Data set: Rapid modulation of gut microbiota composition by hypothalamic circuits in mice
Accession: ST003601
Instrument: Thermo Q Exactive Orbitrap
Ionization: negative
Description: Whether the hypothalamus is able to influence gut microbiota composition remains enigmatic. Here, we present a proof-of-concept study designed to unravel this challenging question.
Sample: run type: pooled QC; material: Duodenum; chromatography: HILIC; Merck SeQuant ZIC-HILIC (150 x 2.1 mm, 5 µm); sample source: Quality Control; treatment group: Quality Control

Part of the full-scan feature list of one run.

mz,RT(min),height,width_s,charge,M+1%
219.015,18.70,6.8e4,67,-,-
119.036,18.70,4.2e4,32,-,-
216.885,18.70,3.3e4,29,-,-
258.916,18.75,1.2e5,209,-,-
304.236,18.75,4.0e4,13,-,-
62.985,18.75,3.7e4,145,-,-
235.926,18.81,5.6e4,340,-,-
155.047,18.81,3.8e4,25,-,-
325.239,18.81,3.2e4,67,-,-
134.001,18.81,2.9e4,22,-,-
467.302,18.81,2.8e4,35,-,-
139.005,18.86,4.0e4,35,-,-
154.929,18.86,3.2e4,22,-,-
310.932,18.86,2.9e4,29,-,-
232.131,18.91,1.2e5,16,-,-
194.083,18.91,5.0e4,77,-,-
243.063,18.91,4.7e4,42,-,-
136.911,18.91,4.5e4,45,-,-
138.861,18.91,3.0e4,48,-,-
113.026,18.96,5.3e4,81,-,-
112.042,18.96,4.8e4,77,-,-
155.875,18.96,4.0e4,32,-,-
177.041,18.96,3.2e4,45,-,-
185.013,18.96,3.0e4,16,-,-
83.026,19.02,1.3e5,383,-,-
96.010,19.02,4.8e4,42,-,-
260.916,19.02,4.6e4,71,-,-
118.024,19.02,3.9e4,42,-,-
275.906,19.07,6.7e4,64,-,-
147.031,19.07,5.0e4,119,-,-
91.028,19.13,4.6e5,26,-,-
315.833,19.13,3.4e4,42,-,-
165.043,19.18,1.8e5,19,-,-
226.910,19.18,4.8e4,64,-,-
126.021,19.18,4.6e4,36,-,-
152.997,19.18,4.4e4,122,-,-
182.898,19.18,4.4e4,35,-,-
209.920,19.18,3.7e4,45,-,-
154.063,19.18,3.7e4,19,-,-
84.944,19.18,3.6e4,19,-,-
132.068,19.18,3.4e4,29,-,-
271.228,19.18,3.2e4,35,-,-
142.052,19.23,2.8e5,19,-,-
91.027,19.23,2.8e5,19,-,-
116.037,19.23,2.6e5,36,-,-
125.026,19.23,1.3e5,13,-,-
187.098,19.23,9.9e4,19,-,-
195.812,19.23,9.4e4,52,-,-
126.032,19.23,9.4e4,84,-,-
137.026,19.23,7.4e4,190,-,-
187.873,19.23,6.3e4,42,-,-
174.042,19.23,5.5e4,80,-,-
160.063,19.23,5.1e4,13,-,-
91.098,19.23,4.4e4,26,-,-
131.048,19.23,4.3e4,55,-,-
176.040,19.23,3.7e4,19,-,-
170.834,19.34,4.8e5,19,-,-
168.837,19.34,3.4e5,19,-,-
197.853,19.34,2.5e5,23,-,-
172.831,19.34,2.2e5,19,-,-
195.856,19.34,1.9e5,23,-,-
199.851,19.34,1.0e5,19,-,-
126.882,19.34,4.3e4,190,-,-
197.068,19.34,4.2e4,29,-,-
248.887,19.34,3.3e4,64,-,-
91.028,19.40,4.3e5,16,-,-
216.885,19.40,4.5e4,23,-,-
177.907,19.40,3.0e4,32,-,-
197.809,19.45,1.1e5,32,-,-
239.904,19.45,5.8e4,45,-,-
289.902,19.45,5.3e4,61,-,-
218.876,19.45,4.1e4,61,-,-
151.062,19.45,3.9e4,122,-,-
141.032,19.45,3.9e4,55,-,-
467.301,19.45,3.5e4,36,-,-
74.025,19.45,3.4e4,81,-,-
259.933,19.45,3.1e4,26,-,-
181.073,19.45,2.8e4,36,-,-
224.909,19.50,1.2e5,68,-,-
140.037,19.50,7.0e4,87,-,-
146.973,19.50,6.6e4,116,-,-
199.888,19.50,5.2e4,119,-,-
189.871,19.50,4.0e4,39,-,-
206.922,19.50,3.8e4,55,-,-
241.899,19.56,6.7e5,96,-,-
212.885,19.56,2.2e5,109,-,-
122.896,19.56,1.7e5,96,-,-
90.994,19.56,1.4e5,32,-,-
168.888,19.56,1.1e5,100,-,-
182.998,19.56,8.9e4,84,-,-
229.006,19.56,6.9e4,106,-,-
240.902,19.56,5.2e4,58,-,-
343.894,19.56,4.4e4,55,-,-
170.885,19.56,4.1e4,112,-,-
161.877,19.61,4.3e5,112,-,-
141.869,19.61,2.6e5,74,-,-
231.944,19.61,1.7e5,103,-,-
162.941,19.61,1.2e5,183,-,-
215.881,19.61,1.0e5,112,-,-
204.925,19.61,9.0e4,48,-,-
423.275,19.61,7.4e4,32,-,-
124.892,19.61,6.1e4,81,-,-
199.806,19.61,6.0e4,61,-,-
185.867,19.67,4.8e5,116,-,-
68.996,19.67,2.8e5,48,-,-
186.898,19.67,2.3e5,103,-,-
143.866,19.67,1.5e5,103,-,-
245.895,19.67,1.3e5,81,-,-
259.816,19.67,8.1e4,32,-,-
190.019,19.67,5.1e4,196,-,-
145.951,19.67,4.9e4,158,-,-
69.009,19.67,4.4e4,126,-,-
243.899,19.72,3.2e5,81,-,-
209.950,19.72,9.0e4,103,-,-
112.989,19.72,6.1e4,42,-,-
255.922,19.72,4.2e4,22,-,-
91.035,19.72,4.1e4,23,-,-
82.947,19.72,4.1e4,100,-,-
178.921,19.72,4.0e4,61,-,-
188.934,19.72,3.5e4,68,-,-
159.067,19.72,3.4e4,51,-,-
182.898,19.72,3.1e4,45,-,-
160.898,19.72,2.8e4,35,-,-
84.944,19.77,4.3e4,42,-,-
136.911,19.77,3.1e4,55,-,-
173.966,19.77,2.9e4,35,-,-
159.880,19.83,6.2e5,151,-,-
90.981,19.83,4.3e5,19,-,-
187.874,19.83,4.9e4,35,-,-
134.051,19.83,3.7e4,32,-,-
143.072,19.83,3.0e4,19,-,-
187.853,19.88,5.5e4,58,-,-
400.279,19.88,4.3e4,306,-,-
90.986,19.93,8.0e4,42,-,-
92.035,19.93,7.3e4,84,-,-
316.921,19.93,6.4e4,80,-,-
188.896,19.99,9.8e4,42,-,-
91.022,19.99,7.3e4,74,-,-
191.863,19.99,4.0e4,93,-,-
129.033,19.99,3.4e4,26,-,-
401.292,19.99,2.5e4,42,-,-
257.819,20.04,1.7e5,100,-,-
90.994,20.04,1.5e5,19,-,-
103.041,20.04,1.2e5,498,-,-
124.985,20.04,7.4e4,148,-,-
213.917,20.04,4.8e4,19,-,-
116.909,20.04,4.2e4,26,-,-
61.990,20.04,4.2e4,45,-,-
206.922,20.04,4.0e4,26,-,-
91.028,20.09,4.4e5,58,-,-
255.822,20.09,1.7e5,71,-,-
228.999,20.09,1.6e5,71,-,-
161.844,20.09,1.2e5,68,-,-
104.955,20.09,7.4e4,219,-,-
265.950,20.09,7.0e4,64,-,-
163.874,20.09,6.6e4,103,-,-
271.228,20.09,4.0e4,32,-,-
343.894,20.09,3.4e4,22,-,-
214.892,20.09,3.4e4,22,-,-
188.859,20.09,3.1e4,55,-,-
185.094,20.15,5.9e4,42,-,-
155.875,20.15,3.6e4,39,-,-
192.034,20.15,2.8e4,61,-,-
313.098,20.20,5.5e4,135,-,-
90.911,20.20,4.0e4,22,-,-
90.981,20.25,4.2e5,42,-,-
213.884,20.25,9.8e4,35,-,-
197.068,20.25,5.1e4,154,-,-
240.902,20.31,4.1e4,13,-,-
185.846,20.31,3.8e4,23,-,-
147.971,20.31,3.1e4,42,-,-
191.947,20.36,4.6e5,48,-,-
259.933,20.36,1.6e5,51,-,-
181.919,20.36,1.3e5,48,-,-
115.041,20.36,7.6e4,392,-,-
186.865,20.36,7.5e4,23,-,-
276.924,20.36,6.9e4,71,-,-
235.973,20.36,6.8e4,32,-,-
198.908,20.36,5.1e4,77,-,-
164.928,20.42,1.9e5,48,-,-
218.983,20.42,1.9e5,39,-,-
372.902,20.42,7.4e4,35,-,-
236.954,20.42,4.0e4,39,-,-
91.028,20.47,3.7e5,29,-,-
242.944,20.47,3.3e5,51,-,-
146.962,20.47,1.6e5,13,-,-
286.970,20.47,1.0e5,42,-,-
389.892,20.47,4.4e4,26,-,-
303.960,20.47,4.1e4,51,-,-
114.991,20.47,3.7e4,29,-,-
378.919,20.47,3.7e4,29,-,-
228.065,20.47,3.6e4,80,-,-
138.861,20.47,3.5e4,23,-,-
155.047,20.47,2.9e4,32,-,-
225.927,20.52,3.5e5,67,-,-
208.937,20.52,1.9e5,67,-,-
304.914,20.52,1.8e5,26,-,-
310.931,20.52,1.0e5,51,-,-
321.904,20.52,8.5e4,29,-,-
327.921,20.52,7.5e4,55,-,-
